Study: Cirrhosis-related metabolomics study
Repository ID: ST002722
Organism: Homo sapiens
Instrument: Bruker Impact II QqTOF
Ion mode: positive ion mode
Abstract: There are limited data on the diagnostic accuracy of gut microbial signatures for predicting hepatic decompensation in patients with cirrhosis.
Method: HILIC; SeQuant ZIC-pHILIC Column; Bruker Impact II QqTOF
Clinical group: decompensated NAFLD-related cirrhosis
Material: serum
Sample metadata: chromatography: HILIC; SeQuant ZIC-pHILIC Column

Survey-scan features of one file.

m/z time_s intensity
606.417 134 3.3e3
434.281 134 3.2e3
275.191 137 2.3e5
257.180 137 8.8e4
386.281 137 1.7e4
342.255 137 1.5e4
430.307 137 1.3e4
292.218 137 1.1e4
237.175 137 1.1e4
474.334 137 1.0e4
171.106 137 8.6e3
325.228 137 8.5e3
189.117 137 6.8e3
125.099 137 5.9e3
690.484 137 5.6e3
214.186 137 4.6e3
347.166 137 2.9e3
239.170 137 2.8e3
456.326 137 2.6e3
261.175 140 1.7e4
281.202 140 1.5e4
243.165 140 7.5e3
460.317 140 4.9e3
298.228 140 4.0e3
600.295 140 3.5e3
504.343 140 3.4e3
611.296 140 3.4e3
486.335 140 3.0e3
398.282 140 3.0e3
442.310 140 2.7e3
759.537 140 2.6e3
612.300 140 2.5e3
247.159 143 8.9e4
229.149 143 7.9e4
328.239 143 1.3e4
372.266 143 1.2e4
416.291 143 8.6e3
264.186 143 7.8e3
311.213 143 7.1e3
574.390 143 4.4e3
618.415 143 4.4e3
530.364 143 4.0e3
706.476 143 3.1e3
744.526 143 2.9e3
647.278 143 2.5e3
267.186 146 2.0e4
223.159 146 1.5e4
193.148 146 7.8e3
284.213 146 5.2e3
472.320 146 4.7e3
648.431 146 3.1e3
197.122 146 2.6e3
227.133 146 2.6e3
384.265 146 2.5e3
215.133 149 1.6e4
560.373 149 5.2e3
516.346 149 4.6e3
604.399 149 4.1e3
428.293 149 3.4e3
402.276 149 2.9e3
692.454 149 2.5e3
233.144 152 2.4e4
461.282 152 9.7e3
458.303 152 4.9e3
414.277 152 4.7e3
314.224 152 4.6e3
358.249 152 4.3e3
546.358 152 3.9e3
297.197 152 3.9e3
250.171 152 3.1e3
590.381 152 2.8e3
172.138 152 2.5e3
253.170 155 1.5e4
443.271 155 4.8e3
520.343 155 3.9e3
270.197 155 3.8e3
370.249 155 3.6e3
432.286 155 3.5e3
476.312 155 2.8e3
532.341 155 2.7e3
447.267 155 2.7e3
195.092 158 3.0e4
201.117 158 1.2e4
442.168 158 7.8e3
179.132 158 6.2e3
388.260 158 4.9e3
216.164 158 4.3e3
400.261 158 4.3e3
356.234 158 3.2e3
488.315 158 3.1e3
433.250 158 3.1e3
517.338 161 3.1e4
209.143 161 1.8e4
500.311 161 1.1e4
219.128 161 1.0e4
344.234 161 6.3e3
665.255 161 4.9e3
301.209 161 4.7e3
471.184 161 4.3e3
114.095 164 1.8e4
300.208 164 1.2e4
283.181 164 9.5e3
999.611 164 8.9e3
244.196 164 5.2e3
226.185 164 5.0e3
204.128 167 2.5e4
315.140 167 1.0e4
287.191 167 3.8e3
482.301 167 3.1e3
190.112 167 2.8e3
187.101 170 1.3e5
239.154 170 5.8e4
169.090 170 4.6e4
151.080 170 2.2e4
123.084 170 2.1e4
256.181 170 1.3e4
183.106 170 6.9e3
141.095 170 4.4e3
95.089 170 2.9e3
205.112 170 2.6e3
273.175 173 4.3e4
291.186 173 2.0e4
255.165 173 1.2e4
271.160 173 3.3e3
331.135 176 1.2e4
165.116 176 6.3e3
133.090 176 5.7e3
212.169 176 2.8e3
428.286 176 2.8e3
195.127 179 1.2e5
301.124 179 6.7e3
212.154 179 4.6e3
89.063 179 4.0e3
173.085 182 8.2e3
259.160 182 6.0e3
184.137 182 3.2e3
202.149 182 2.6e3
155.075 182 2.6e3
114.095 185 1.7e4
333.150 185 7.1e3
144.106 188 2.6e3
192.110 191 3.8e3
128.111 191 3.2e3
245.144 191 2.9e3
227.133 194 2.8e3
89.063 202 5.3e3
168.127 202 4.5e3
185.133 205 1.0e5
151.101 205 4.4e4
126.095 205 9.5e3
125.111 205 3.8e3
143.122 205 2.7e3
301.218 217 3.3e3
114.070 220 2.6e3
232.160 231 1.6e4
214.149 231 5.6e3
583.262 234 7.6e3
129.070 234 2.7e3
271.171 234 2.6e3
665.253 237 7.8e3
231.128 237 4.4e3
273.176 237 3.9e3
213.117 237 3.7e3
181.076 240 4.2e4
217.112 240 3.6e3
257.155 240 3.2e3
118.090 243 6.4e3
100.079 243 5.0e3
199.101 243 3.7e3
782.468 246 2.9e3
899.645 255 3.1e4
109.079 255 2.9e3
155.085 258 2.0e4
128.074 258 1.1e4
750.440 258 9.0e3
916.670 258 5.8e3
681.478 258 3.8e3
433.321 258 3.3e3
227.180 258 2.8e3
451.331 261 1.2e4
748.462 261 3.4e3
764.459 261 2.5e3
965.623 264 9.3e3
150.062 267 1.4e4
86.063 267 1.1e4
775.325 267 7.7e3
153.070 270 4.4e4
136.043 270 6.6e3
773.310 270 5.4e3
154.054 270 3.6e3
533.333 276 2.8e4
496.347 279 3.2e3
649.258 282 2.8e3
123.059 285 3.8e3
203.096 290 1.0e4
185.086 290 8.5e3
633.263 290 4.2e3
220.123 290 4.0e3
597.295 293 1.6e4
334.174 296 4.9e3
223.123 296 2.7e3
271.171 299 2.5e3
547.312 302 1.8e4
601.274 302 2.7e3
449.343 305 2.7e3
979.603 308 3.1e3
257.155 314 5.9e3
706.473 314 2.6e3
450.328 320 5.7e4
432.317 320 1.5e4
414.307 320 3.9e3
899.644 323 6.0e4
467.354 323 2.2e4
750.441 323 1.9e4
916.670 323 1.3e4
692.457 326 9.3e3
748.462 326 4.4e3
245.153 326 3.2e3
243.140 329 2.6e4
130.054 329 4.7e3
190.054 329 3.3e3
764.455 329 2.7e3
639.372 329 2.6e3
299.145 332 5.0e3
209.107 332 3.5e3
146.085 335 1.4e4
761.310 335 1.3e4
86.063 335 1.2e4
775.325 335 7.1e3
128.075 335 4.0e3
757.279 335 3.1e3
759.295 338 7.4e3
313.160 338 7.2e3
265.124 338 6.2e3
945.661 338 3.5e3
780.462 338 3.2e3
466.323 341 1.6e5
948.662 341 1.4e5
483.350 341 1.2e5
961.658 341 1.8e4
931.636 341 1.2e4
448.312 341 9.7e3
932.651 341 9.3e3
915.640 341 7.8e3
985.659 341 6.7e3
430.301 341 4.7e3
989.685 341 4.6e3
963.663 341 4.5e3
630.427 341 4.0e3
478.299 344 2.6e3
586.367 347 5.9e3
454.299 347 2.5e3
568.349 347 2.5e3
772.456 350 9.4e3
646.424 353 2.6e4
512.342 353 6.9e3
482.331 353 3.3e3
625.377 356 1.2e4
176.078 356 7.4e3
585.278 356 4.2e3
522.362 359 3.6e4
629.406 359 1.3e4
494.332 359 1.0e4
544.347 359 7.3e3
632.408 362 9.5e3
220.123 362 6.8e3
301.124 362 4.5e3
414.208 362 3.1e3
73.068 362 2.9e3
496.347 365 1.5e5
520.347 365 4.2e4
299.145 365 1.6e4
615.382 365 6.3e3
827.404 365 3.5e3
693.371 367 1.2e4
132.069 370 1.1e4
114.058 370 5.5e3
90.058 370 4.3e3
495.335 370 3.4e3
117.058 379 1.4e4
154.065 379 5.4e3
151.066 382 7.9e3
120.069 385 2.9e4
937.343 385 5.3e3
524.378 388 2.7e4
475.178 391 2.9e3
510.362 391 2.7e3
462.238 394 3.9e3
525.382 396 8.5e3
643.388 399 6.0e4
257.119 399 2.9e3
312.136 399 2.6e3
240.108 402 5.4e3
626.362 402 4.8e3
482.366 410 3.0e3
181.058 413 2.7e4
162.063 413 5.1e3
163.047 416 4.2e3
113.038 421 1.2e4
245.082 421 4.1e3
137.050 426 1.1e5
115.054 429 3.1e3
121.076 430 3.0e4
188.075 437 8.5e3
493.288 437 5.3e3
153.045 437 4.3e3
247.149 439 3.8e4
137.085 446 5.9e3
142.090 457 7.0e3
137.050 460 3.1e4
84.047 460 6.8e3
758.578 460 6.7e3
269.094 460 5.0e3
760.592 460 2.6e3
130.054 463 8.7e4
158.122 463 6.3e4
148.047 463 1.8e4
178.091 463 6.7e3
703.583 463 5.6e3
224.133 467 5.1e3
147.080 467 5.0e3
114.058 469 6.8e3
129.070 469 4.9e3
172.102 469 3.7e3
132.106 472 1.1e4
761.311 472 3.9e3
123.069 477 2.8e3
144.106 479 9.8e5
287.202 479 5.2e4
130.090 480 2.1e4
864.420 480 2.6e3
261.186 483 4.5e4
378.266 486 3.3e3
118.090 489 2.0e6
235.170 489 4.5e5
352.250 489 5.8e4
469.330 489 4.2e4
586.410 489 1.9e4
703.489 489 9.5e3
132.106 489 5.5e3
182.107 492 1.2e4
245.082 498 6.8e3
209.061 498 3.6e3
130.090 501 5.1e4
84.084 501 5.0e3
317.213 504 8.9e3
261.150 512 4.1e3
295.134 515 3.9e3
138.059 518 1.2e5
160.101 518 1.5e4
148.101 518 6.1e3
153.080 521 4.4e3
156.081 526 9.3e4
104.074 526 6.9e4
146.085 526 9.4e3
110.075 526 8.1e3
69.047 526 5.2e3
88.042 526 5.1e3
168.074 532 2.9e3
162.117 535 6.2e3
166.091 538 7.6e5
120.084 538 4.2e5
149.064 538 1.7e4
229.160 538 1.1e4
103.057 538 1.0e4
131.053 538 9.3e3
179.009 538 5.3e3
107.053 538 3.3e3
116.074 544 1.8e6
70.068 544 1.2e5
212.100 544 6.0e4
231.140 544 1.9e4
327.164 544 1.0e4
138.057 544 7.8e3
148.101 552 2.6e4
74.026 552 3.9e3
221.098 552 2.6e3
119.020 555 4.5e4
136.047 555 1.2e4
703.583 555 7.9e3
341.180 555 6.1e3
281.119 555 4.5e3
130.090 559 7.2e5
150.062 559 2.6e5
133.036 559 6.6e4
104.056 559 5.1e4
84.084 559 2.1e4
758.577 559 1.5e4
498.206 559 6.3e3
786.607 559 6.0e3
279.106 559 5.7e3
102.058 559 4.7e3
782.578 559 3.0e3
701.567 559 2.6e3
132.106 562 4.9e5
86.099 562 2.1e5
189.128 562 2.7e4
760.591 562 7.9e3
133.065 562 4.7e3
784.592 562 4.1e3
